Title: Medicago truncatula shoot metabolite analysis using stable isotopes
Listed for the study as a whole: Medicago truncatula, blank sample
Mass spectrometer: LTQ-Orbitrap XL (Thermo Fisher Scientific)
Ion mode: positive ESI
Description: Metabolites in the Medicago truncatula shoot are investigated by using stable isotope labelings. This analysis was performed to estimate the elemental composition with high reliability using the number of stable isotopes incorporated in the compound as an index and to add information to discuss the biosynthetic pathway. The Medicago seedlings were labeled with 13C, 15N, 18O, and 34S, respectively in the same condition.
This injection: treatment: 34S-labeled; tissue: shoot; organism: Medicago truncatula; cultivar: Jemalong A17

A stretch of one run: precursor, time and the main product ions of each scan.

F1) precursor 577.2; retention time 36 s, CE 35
203.3	19
223.4	22
239.0	28
245.4	25
249.3	30
263.4	20
281.1	25
312.5	21
313.3	66
314.5	33
320.5	22
374.5	20
401.2	26
417.4	31
434.1	40
469.2	36
476.6	33
479.0	100
480.5	28
482.4	20
484.1	20
491.6	60
503.6	24
504.5	37
506.1	43
512.9	28
517.9	29
521.8	38
532.4	24
546.4	41
554.4	27
556.6	46
557.3	28
558.0	88
559.6	67
560.2	30

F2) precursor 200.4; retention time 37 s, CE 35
99.0	12
156.9	22
169.1	100
175.2	16
185.0	35

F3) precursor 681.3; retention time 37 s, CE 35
325.3	9
439.3	15
457.4	9
544.4	28
554.9	100
583.4	7
608.5	19
637.0	10
645.4	23
651.3	6
662.6	28
663.8	9

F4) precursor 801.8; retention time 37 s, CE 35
329.5	55
523.1	30
625.5	17
719.2	100
720.5	21
722.3	93
739.2	24

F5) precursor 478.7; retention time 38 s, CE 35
205.1	85
285.1	16
294.4	20
314.6	16
351.5	8
360.0	42
380.7	46
403.7	10
431.6	8
442.4	100
460.6	95
469.9	49
476.3	23

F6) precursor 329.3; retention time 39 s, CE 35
217.2	3
232.3	2
245.1	3
247.1	2
255.5	2
258.3	3
285.2	4
286.2	4
287.1	2
298.8	2
301.1	4
310.1	8
311.2	100
312.1	7
314.2	5
329.0	33

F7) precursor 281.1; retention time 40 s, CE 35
249.2	7
265.1	100
266.1	2
267.1	3

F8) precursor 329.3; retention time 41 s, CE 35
317.8	100

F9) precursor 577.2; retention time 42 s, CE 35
302.7	100

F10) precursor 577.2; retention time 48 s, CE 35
270.2	100

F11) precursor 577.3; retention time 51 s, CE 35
887.5	100
1313.8	59

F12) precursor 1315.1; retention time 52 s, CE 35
1072.1	100

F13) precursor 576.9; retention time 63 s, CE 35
192.3	100

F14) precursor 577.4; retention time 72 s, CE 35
510.7	100

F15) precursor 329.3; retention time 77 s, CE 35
118.9	30
217.3	24
231.3	100
300.3	93
311.5	21
312.3	29

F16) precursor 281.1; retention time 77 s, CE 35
249.1	8
265.1	100
266.0	2

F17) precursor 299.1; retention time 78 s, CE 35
217.0	85
283.4	100

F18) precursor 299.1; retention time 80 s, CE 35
132.3	66
134.7	51
255.1	22
256.2	34
282.3	100
283.1	72

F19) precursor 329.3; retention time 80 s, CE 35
272.0	100

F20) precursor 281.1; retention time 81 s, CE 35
249.0	4
265.1	100
266.3	4
267.1	3

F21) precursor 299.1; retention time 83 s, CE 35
288.3	100

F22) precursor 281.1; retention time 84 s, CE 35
249.1	9
265.2	100
266.1	4

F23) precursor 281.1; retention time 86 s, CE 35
249.1	100

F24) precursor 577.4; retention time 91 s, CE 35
433.3	100

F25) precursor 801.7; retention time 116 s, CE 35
779.0	100

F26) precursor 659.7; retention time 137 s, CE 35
648.7	100

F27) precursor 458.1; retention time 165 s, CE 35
202.5	100

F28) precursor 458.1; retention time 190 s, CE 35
252.6	100

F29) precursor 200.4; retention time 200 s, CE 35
149.2	100

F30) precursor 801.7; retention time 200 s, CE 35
360.5	100

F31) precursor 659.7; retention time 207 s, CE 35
212.0	100

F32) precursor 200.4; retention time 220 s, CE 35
180.3	100

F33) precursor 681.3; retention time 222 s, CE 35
298.5	100

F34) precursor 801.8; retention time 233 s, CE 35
489.6	100

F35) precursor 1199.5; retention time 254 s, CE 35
678.3	100

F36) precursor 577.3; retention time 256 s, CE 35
358.9	100

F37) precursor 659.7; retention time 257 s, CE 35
377.9	100

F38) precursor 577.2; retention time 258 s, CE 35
246.3	100

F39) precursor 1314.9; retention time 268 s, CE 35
459.0	100

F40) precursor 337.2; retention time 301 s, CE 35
257.9	100
